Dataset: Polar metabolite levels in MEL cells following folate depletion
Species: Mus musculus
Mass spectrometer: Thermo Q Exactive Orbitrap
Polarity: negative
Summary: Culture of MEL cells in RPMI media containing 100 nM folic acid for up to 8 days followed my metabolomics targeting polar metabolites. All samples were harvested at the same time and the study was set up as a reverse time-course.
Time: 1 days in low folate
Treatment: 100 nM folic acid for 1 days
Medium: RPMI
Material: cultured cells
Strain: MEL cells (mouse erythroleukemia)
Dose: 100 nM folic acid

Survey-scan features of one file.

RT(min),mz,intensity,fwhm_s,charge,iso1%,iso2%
9.04,226.049,1.7e5,11,-,-,-
9.04,108.938,1.6e5,7,-,-,-
9.04,74.962,1.5e5,18,-,-,-
9.04,228.966,1.3e5,9,-,-,-
9.04,366.110,1.0e5,14,-,-,-
9.04,143.108,9.1e4,18,-,-,-
9.08,254.016,3.3e5,20,-,-,-
9.08,353.091,2.5e5,11,-,-,-
9.08,243.028,2.0e5,11,-,-,-
9.08,281.249,1.7e5,20,-,-,-
9.08,254.698,1.5e5,11,-,-,-
9.08,115.040,1.3e5,27,-,-,-
9.08,171.067,1.1e5,16,-,-,-
9.08,125.900,1.1e5,7,-,-,-
9.08,136.892,1.1e5,16,-,-,-
9.08,157.087,9.3e4,16,-,-,-
9.08,236.005,9.0e4,11,-,-,-
9.08,118.952,8.5e4,18,-,-,-
9.08,430.114,8.3e4,9,-,-,-
9.08,101.061,8.0e4,16,-,-,-
9.08,328.118,7.8e4,11,-,-,-
9.08,169.099,6.9e4,11,-,-,-
9.08,269.249,6.7e4,14,-,-,-
9.08,127.040,6.5e4,9,-,-,-
9.08,166.023,5.4e4,14,-,-,-
9.12,384.052,4.0e5,18,1,28,-
9.12,92.048,3.1e5,11,-,-,-
9.12,121.030,2.1e5,20,-,-,-
9.12,337.042,1.8e5,16,-,-,-
9.12,365.055,1.6e5,14,-,-,-
9.12,157.124,1.6e5,20,-,-,-
9.12,98.025,1.5e5,16,-,-,-
9.12,100.004,1.3e5,18,-,-,-
9.12,292.032,1.1e5,9,-,-,-
9.12,310.115,1.1e5,11,-,-,-
9.12,265.149,1.0e5,14,-,-,-
9.12,102.056,1.0e5,16,-,-,-
9.12,137.036,9.2e4,14,-,-,-
9.12,339.201,8.2e4,18,-,-,-
9.12,270.947,7.0e4,9,-,-,-
